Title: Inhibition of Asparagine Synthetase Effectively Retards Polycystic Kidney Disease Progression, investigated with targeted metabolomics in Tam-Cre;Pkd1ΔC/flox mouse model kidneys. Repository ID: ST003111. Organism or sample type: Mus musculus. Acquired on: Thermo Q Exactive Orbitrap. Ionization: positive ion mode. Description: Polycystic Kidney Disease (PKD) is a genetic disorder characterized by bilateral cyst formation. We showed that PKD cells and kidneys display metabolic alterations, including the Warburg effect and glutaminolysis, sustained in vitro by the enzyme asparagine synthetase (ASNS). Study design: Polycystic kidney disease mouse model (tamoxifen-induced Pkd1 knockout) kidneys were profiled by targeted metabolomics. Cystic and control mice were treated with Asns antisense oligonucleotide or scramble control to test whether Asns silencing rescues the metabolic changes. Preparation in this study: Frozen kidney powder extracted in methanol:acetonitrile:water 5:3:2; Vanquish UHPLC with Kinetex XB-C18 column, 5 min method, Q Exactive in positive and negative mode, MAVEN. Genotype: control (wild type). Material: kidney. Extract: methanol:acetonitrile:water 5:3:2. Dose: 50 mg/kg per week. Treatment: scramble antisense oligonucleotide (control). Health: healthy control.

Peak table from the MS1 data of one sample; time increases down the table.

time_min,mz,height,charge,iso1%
2.33,524.275,1.9e5,-,-
2.33,205.017,1.7e5,-,-
2.33,387.272,1.3e5,-,-
2.33,889.550,1.2e5,-,-
2.33,120.056,1.1e5,-,-
2.33,596.402,8.5e4,-,-
2.33,585.646,8.4e4,-,-
2.33,840.568,1.6e6,1,46
2.33,87.092,1.1e6,-,-
2.33,128.118,9.5e5,-,-
2.33,126.103,8.7e5,-,-
2.33,111.092,7.1e5,-,-
2.33,526.293,6.4e5,1,31
2.33,707.169,5.8e5,-,-
2.33,639.372,5.5e5,1,39
2.33,112.087,4.7e5,-,-
2.33,683.398,4.6e5,1,39
2.33,845.524,3.4e5,1,38
2.33,151.098,2.9e5,-,-
2.33,138.103,2.6e5,-,-
2.33,760.463,2.2e5,-,-
2.33,113.107,2.0e5,-,-
2.33,549.416,1.8e5,2,73
2.33,142.098,1.4e5,-,-
2.33,101.108,1.2e5,-,-
2.33,730.246,1.2e5,-,-
2.33,65.599,1.2e5,-,-
2.33,700.572,1.1e5,1,47
2.33,114.103,1.1e5,-,-
2.33,70.491,9.4e4,-,-
2.33,574.640,8.2e4,-,-
2.33,180.124,8.2e4,-,-
2.33,446.120,8.1e4,-,-
2.33,745.165,7.8e4,3,111
2.33,530.369,7.6e4,-,-
2.33,423.234,7.5e4,-,-
2.33,575.879,7.4e4,-,-
2.33,564.388,7.4e4,3,115
2.34,463.267,1.6e6,1,26
2.34,458.311,1.3e6,1,28
2.34,507.293,1.2e6,1,29
2.34,419.240,7.1e5,1,24
2.34,595.345,6.6e5,1,33
2.34,414.285,6.2e5,1,27
2.34,801.497,5.7e5,1,45
2.34,153.113,5.6e5,-,-
2.34,572.437,2.6e5,1,33
2.34,370.259,2.4e5,-,-
2.34,131.082,2.2e5,-,-
2.34,716.437,1.8e5,-,-
2.34,375.214,1.7e5,-,-
2.34,728.230,1.6e5,1,50
2.34,194.140,1.5e5,-,-
2.34,523.267,1.3e5,-,-
2.34,567.293,1.1e5,-,-
2.34,179.129,8.9e4,-,-
2.34,86.060,8.9e4,-,-
2.34,277.237,8.5e4,-,-
2.34,181.108,8.4e4,-,-
2.34,707.209,8.4e4,-,-
2.34,165.077,8.0e4,-,-
2.34,551.319,9.1e5,1,36
2.34,267.172,4.4e5,-,-
2.34,672.411,1.2e5,-,-
2.34,91.054,1.0e5,-,-
2.34,533.366,7.2e4,-,-
2.34,757.471,1.2e6,1,42
2.34,528.411,2.7e5,-,-
2.34,83.613,2.6e5,-,-
2.34,235.169,2.4e5,-,-
2.34,773.445,2.3e5,-,-
2.35,705.211,6.2e5,1,36
2.35,729.419,3.5e5,-,-
2.35,554.288,2.1e5,-,-
2.35,78.024,1.5e5,-,-
2.35,564.872,9.8e4,-,-
2.35,223.064,8.3e4,-,-
2.35,628.385,7.4e4,-,-
2.35,552.395,7.2e4,-,-
2.35,78.722,5.2e5,-,-
2.35,484.384,3.7e5,1,27
2.35,708.170,3.4e5,-,-
2.35,200.201,2.3e5,-,-
2.35,78.833,1.9e5,-,-
2.35,300.290,1.3e5,-,-
2.35,715.814,1.2e5,3,105
2.35,529.880,8.5e4,-,-
2.35,489.340,7.7e4,-,-
2.36,440.358,1.1e6,1,22
2.36,73.830,8.6e5,-,-
2.36,445.314,3.4e5,1,31
2.36,417.345,3.4e5,-,-
2.36,73.941,3.3e5,-,-
2.36,647.436,2.2e5,-,-
2.36,688.450,1.3e5,-,-
2.36,365.136,1.3e5,-,-
2.36,371.101,7.5e4,-,-
2.36,685.393,5.4e5,1,36
2.36,162.104,4.5e5,-,-
2.36,198.185,3.2e5,-,-
